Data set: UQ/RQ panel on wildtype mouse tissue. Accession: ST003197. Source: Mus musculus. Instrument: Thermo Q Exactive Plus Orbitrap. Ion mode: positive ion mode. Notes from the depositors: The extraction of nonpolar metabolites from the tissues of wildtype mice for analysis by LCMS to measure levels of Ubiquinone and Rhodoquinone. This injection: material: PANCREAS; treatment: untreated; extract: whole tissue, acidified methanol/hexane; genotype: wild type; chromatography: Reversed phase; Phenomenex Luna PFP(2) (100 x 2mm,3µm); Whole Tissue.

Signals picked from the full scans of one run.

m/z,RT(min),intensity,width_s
926.518,10.71,1.7e4,14
879.574,10.72,1.7e4,10
779.561,10.72,3.2e4,23
911.569,10.72,2.3e4,1
880.588,10.72,2.1e4,4
931.523,10.73,1.8e4,4
867.466,10.73,1.7e4,2
766.770,10.73,1.5e4,10
863.560,10.74,2.5e4,13
844.468,10.74,1.6e4,3
824.453,10.74,2.6e4,5
815.555,10.74,2.6e4,7
863.557,10.74,2.1e4,1
737.549,10.74,1.6e4,3
892.655,10.74,1.6e4,2
908.524,10.74,1.9e4,4
874.485,10.74,1.6e4,3
716.782,10.75,1.6e4,22
777.553,10.75,3.4e4,46
939.470,10.75,2.0e4,13
795.569,10.75,2.2e4,15
843.667,10.75,1.5e4,2
911.559,10.76,2.9e4,15
850.476,10.76,2.4e4,5
882.482,10.76,3.0e4,8
884.525,10.76,2.3e4,6
846.617,10.76,1.6e4,20
758.219,10.77,1.6e4,13
879.573,10.77,1.6e4,8
890.607,10.77,2.3e4,7
802.464,10.78,1.9e4,5
880.590,10.78,2.5e4,1
908.525,10.79,1.7e4,4
828.530,10.79,2.3e4,2
862.541,10.79,2.1e4,4
900.543,10.79,1.7e4,10
844.611,10.80,1.7e4,11
737.547,10.80,1.6e4,6
839.561,10.80,2.3e4,1
884.511,10.80,1.9e4,1
852.558,10.81,1.7e4,1
931.524,10.82,1.6e4,3
797.589,10.82,2.7e4,2
828.516,10.82,2.0e4,1
874.495,10.82,1.7e4,6
863.567,10.83,2.3e4,5
802.452,10.83,2.0e4,1
824.443,10.83,2.8e4,2
707.541,10.83,1.9e4,16
862.548,10.84,2.1e4,1
797.577,10.84,2.0e4,1
815.702,10.84,3.8e4,5
802.458,10.84,1.7e4,2
771.561,10.85,4.3e4,2
822.456,10.85,1.6e4,2
826.482,10.85,1.5e4,3
798.586,10.85,2.1e4,18
884.511,10.85,2.2e4,2
880.589,10.85,2.0e4,9
908.531,10.85,1.7e4,2
815.553,10.86,3.2e4,8
824.603,10.86,1.5e4,5
826.470,10.86,1.5e4,2
939.469,10.86,1.6e4,7
797.594,10.87,2.6e4,5
874.479,10.87,1.9e4,3
820.457,10.88,1.8e4,12
823.458,10.89,2.0e4,3
802.466,10.89,1.8e4,2
907.527,10.89,2.3e4,3
867.462,10.89,2.0e4,3
731.581,10.90,1.6e4,2
908.521,10.90,1.6e4,4
907.538,10.91,1.8e4,2
908.538,10.91,1.7e4,2
881.506,10.91,1.6e4,4
882.483,10.91,2.8e4,9
850.465,10.91,2.6e4,3
890.614,10.91,2.0e4,1
826.469,10.91,1.8e4,3
842.453,10.92,2.2e4,3
883.519,10.92,2.0e4,2
883.511,10.92,2.5e4,7
862.526,10.92,2.3e4,4
724.797,10.92,2.8e4,11
851.485,10.92,1.7e4,2
665.464,10.92,1.5e4,3
868.464,10.93,1.6e4,3
652.534,10.93,2.7e4,9
607.510,10.93,2.1e4,12
874.477,10.93,2.1e4,3
861.546,10.93,3.4e4,19
863.563,10.93,2.1e4,2
800.463,10.93,1.8e4,3
755.557,10.93,1.5e4,5
939.472,10.94,1.9e4,6
721.564,10.94,1.6e4,7
832.451,10.94,1.8e4,2
884.516,10.95,2.8e4,1
892.471,10.95,2.0e4,4
820.437,10.95,3.3e4,7
877.560,10.95,2.0e4,1
868.471,10.95,1.7e4,6
851.468,10.96,2.0e4,3
844.454,10.96,1.8e4,1
866.446,10.96,3.0e4,20
848.446,10.96,3.3e4,10
797.581,10.96,2.4e4,2
849.465,10.96,2.0e4,7
869.467,10.96,1.9e4,8
801.448,10.96,1.9e4,2
798.438,10.97,4.0e4,4
878.574,10.97,2.4e4,2
773.444,10.97,2.2e4,7
820.430,10.97,2.2e4,1
796.447,10.97,2.1e4,4
825.452,10.97,3.2e4,10
783.461,10.97,3.1e4,7
875.480,10.97,2.1e4,5
843.449,10.97,1.6e4,1
803.464,10.97,1.6e4,2
805.442,10.97,2.4e4,5
845.455,10.97,2.1e4,1
945.485,10.98,3.8e4,7
804.440,10.98,2.5e4,1
892.478,10.98,2.1e4,2
842.456,10.98,2.0e4,3
894.470,10.98,1.7e4,2
831.463,10.98,1.7e4,5
850.456,10.98,3.5e4,4
816.432,10.98,2.4e4,10
874.460,10.98,2.4e4,1
809.465,10.98,1.7e4,4
821.453,10.98,1.6e4,8
846.463,10.98,3.5e4,9
863.547,10.98,2.5e4,3
818.436,10.98,2.1e4,5
915.461,10.98,1.5e4,5
843.435,10.98,2.0e4,1
853.467,10.98,1.5e4,2
800.441,10.99,3.4e4,5
826.456,10.99,2.8e4,5
805.557,10.99,3.3e4,3
802.463,10.99,2.3e4,5
847.470,10.99,2.1e4,9
912.555,10.99,2.0e4,2
807.454,10.99,2.0e4,6
845.469,10.99,1.9e4,12
830.463,10.99,1.8e4,5
884.504,10.99,3.3e4,10
862.515,10.99,3.1e4,7
912.542,10.99,1.9e4,13
819.444,10.99,1.9e4,12
680.479,10.99,1.6e4,14
815.704,11.00,3.2e4,9
798.593,11.00,1.6e4,1
817.436,11.00,2.1e4,9
916.456,11.00,1.6e4,2
806.449,11.00,3.2e4,7
847.461,11.00,2.1e4,2
724.260,11.01,2.5e4,4
893.471,11.01,2.1e4,5
882.494,11.01,2.2e4,1
881.506,11.01,2.0e4,7
773.598,11.01,3.3e4,6
911.548,11.01,2.2e4,2
797.575,11.01,1.7e4,1
850.463,11.01,2.6e4,5
801.455,11.01,1.6e4,3
841.441,11.01,1.6e4,8
798.437,11.02,3.4e4,2
849.462,11.02,2.2e4,3
907.530,11.02,2.1e4,5
842.441,11.02,2.0e4,1
844.465,11.02,1.7e4,4
799.445,11.02,3.0e4,7
820.453,11.02,2.1e4,5
880.612,11.02,2.1e4,2
832.457,11.03,1.8e4,10
843.459,11.03,1.7e4,5
800.443,11.03,3.0e4,2
817.437,11.03,1.8e4,4
853.472,11.03,1.6e4,3
878.594,11.04,2.6e4,3
779.567,11.04,2.8e4,5
866.446,11.04,2.2e4,2
883.524,11.04,2.0e4,1
815.547,11.04,1.9e4,2
894.492,11.04,1.6e4,2
907.542,11.05,1.7e4,2
798.591,11.05,1.7e4,4
844.469,11.05,1.7e4,1
861.539,11.05,3.6e4,7
844.610,11.05,1.6e4,1
866.468,11.06,2.0e4,2
842.662,11.07,1.6e4,4
883.508,11.07,2.0e4,2
797.589,11.07,2.6e4,7
799.457,11.07,2.3e4,3
802.460,11.08,1.6e4,1
